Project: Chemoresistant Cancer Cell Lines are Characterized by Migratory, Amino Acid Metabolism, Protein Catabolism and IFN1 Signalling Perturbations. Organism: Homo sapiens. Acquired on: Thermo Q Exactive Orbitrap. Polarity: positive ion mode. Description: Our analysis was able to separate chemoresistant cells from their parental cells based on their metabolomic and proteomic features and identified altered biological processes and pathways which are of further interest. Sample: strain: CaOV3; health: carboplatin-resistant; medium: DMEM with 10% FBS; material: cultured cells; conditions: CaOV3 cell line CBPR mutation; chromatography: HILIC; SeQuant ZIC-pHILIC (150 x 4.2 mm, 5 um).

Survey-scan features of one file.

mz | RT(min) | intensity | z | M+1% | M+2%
740.601 | 15.36 | 1.4e6 | - | - | -
536.661 | 15.36 | 1.4e6 | - | - | -
684.640 | 15.36 | 1.4e6 | - | - | -
800.556 | 15.36 | 1.4e6 | - | - | -
448.762 | 15.36 | 1.3e6 | - | - | -
742.598 | 15.36 | 1.2e6 | - | - | -
602.655 | 15.36 | 1.0e6 | - | - | -
238.045 | 15.36 | 1.0e6 | - | - | -
860.512 | 15.36 | 9.9e5 | - | - | -
798.558 | 15.36 | 9.7e5 | - | - | -
528.648 | 15.36 | 9.4e5 | - | - | -
744.595 | 15.36 | 9.1e5 | - | - | -
412.730 | 15.38 | 4.3e6 | - | - | -
178.009 | 15.38 | 3.1e6 | - | - | -
514.679 | 15.38 | 2.9e6 | - | - | -
257.949 | 15.38 | 2.6e6 | - | - | -
338.806 | 15.38 | 2.5e6 | - | - | -
199.991 | 15.38 | 2.3e6 | - | - | -
598.660 | 15.38 | 2.2e6 | - | - | -
410.733 | 15.38 | 2.1e6 | - | - | -
400.758 | 15.38 | 2.0e6 | - | - | -
342.800 | 15.38 | 1.9e6 | - | - | -
470.689 | 15.38 | 1.7e6 | - | - | -
574.634 | 15.38 | 1.6e6 | - | - | -
235.967 | 15.38 | 1.5e6 | - | - | -
454.723 | 15.38 | 1.4e6 | - | - | -
596.616 | 15.38 | 1.4e6 | - | - | -
630.596 | 15.38 | 1.3e6 | - | - | -
155.043 | 15.38 | 1.3e6 | - | - | -
658.616 | 15.38 | 1.2e6 | - | - | -
718.570 | 15.38 | 1.1e6 | - | - | -
358.765 | 15.38 | 1.0e6 | - | - | -
512.682 | 15.38 | 9.6e5 | - | - | -
474.683 | 15.38 | 9.0e5 | - | - | -
260.027 | 15.38 | 8.9e5 | - | - | -
604.573 | 15.39 | 2.6e6 | - | - | -
120.102 | 15.39 | 2.3e6 | - | - | -
572.637 | 15.39 | 1.6e6 | - | - | -
690.550 | 15.39 | 1.5e6 | - | - | -
664.527 | 15.39 | 1.5e6 | - | - | -
634.589 | 15.39 | 1.3e6 | - | - | -
602.575 | 15.39 | 1.2e6 | - | - | -
315.908 | 15.39 | 1.1e6 | - | - | -
192.123 | 15.39 | 1.0e6 | - | - | -
662.530 | 15.39 | 9.5e5 | - | - | -
373.866 | 15.39 | 9.5e5 | - | - | -
460.712 | 15.39 | 9.5e5 | - | - | -
806.466 | 15.39 | 9.5e5 | - | - | -
530.645 | 15.39 | 9.2e5 | - | - | -
433.822 | 15.39 | 8.9e5 | - | - | -
668.521 | 15.39 | 8.7e5 | - | - | -
546.614 | 15.41 | 4.8e6 | - | - | -
486.658 | 15.41 | 4.1e6 | - | - | -
776.525 | 15.41 | 2.6e6 | - | - | -
956.314 | 15.41 | 1.3e6 | - | - | -
788.431 | 15.41 | 1.0e6 | - | - | -
953.356 | 15.41 | 9.8e5 | - | - | -
782.441 | 15.42 | 3.7e6 | - | - | -
775.489 | 15.42 | 3.6e6 | - | - | -
760.622 | 15.42 | 3.5e6 | - | - | -
436.688 | 15.42 | 2.8e6 | - | - | -
786.435 | 15.42 | 1.9e6 | - | - | -
778.446 | 15.42 | 1.7e6 | - | - | -
840.398 | 15.42 | 1.4e6 | - | - | -
747.753 | 15.42 | 1.3e6 | - | - | -
133.061 | 15.42 | 1.2e6 | - | - | -
767.575 | 15.44 | 5.2e6 | - | - | -
608.567 | 15.44 | 3.0e6 | - | - | -
494.647 | 15.44 | 3.0e6 | - | - | -
754.706 | 15.44 | 1.6e6 | - | - | -
895.397 | 15.44 | 8.8e5 | - | - | -
121.974 | 15.45 | 4.4e6 | - | - | -
142.901 | 15.45 | 4.2e6 | - | - | -
764.618 | 15.45 | 3.2e6 | - | - | -
260.815 | 15.45 | 3.1e6 | - | - | -
759.662 | 15.45 | 2.6e6 | - | - | -
771.568 | 15.45 | 2.1e6 | - | - | -
378.729 | 15.45 | 2.1e6 | - | - | -
758.625 | 15.45 | 1.9e6 | - | - | -
179.933 | 15.45 | 1.8e6 | - | - | -
119.060 | 15.45 | 1.6e6 | - | - | -
181.930 | 15.45 | 1.3e6 | - | - | -
948.402 | 15.45 | 1.3e6 | - | - | -
749.749 | 15.45 | 1.1e6 | - | - | -
772.531 | 15.47 | 5.0e6 | - | - | -
774.529 | 15.47 | 4.2e6 | - | - | -
770.534 | 15.47 | 4.1e6 | - | - | -
769.573 | 15.47 | 3.9e6 | - | - | -
765.578 | 15.47 | 3.9e6 | - | - | -
784.438 | 15.47 | 3.1e6 | - | - | -
755.667 | 15.47 | 2.7e6 | - | - | -
752.709 | 15.47 | 2.4e6 | - | - | -
781.480 | 15.47 | 2.3e6 | - | - | -
763.580 | 15.47 | 2.3e6 | - | - | -
768.535 | 15.47 | 2.0e6 | - | - | -
753.669 | 15.47 | 1.5e6 | - | - | -
202.856 | 15.47 | 1.2e6 | - | - | -
191.910 | 15.47 | 9.1e5 | - | - | -
773.563 | 15.47 | 8.7e5 | - | - | -
951.358 | 15.47 | 8.7e5 | - | - | -
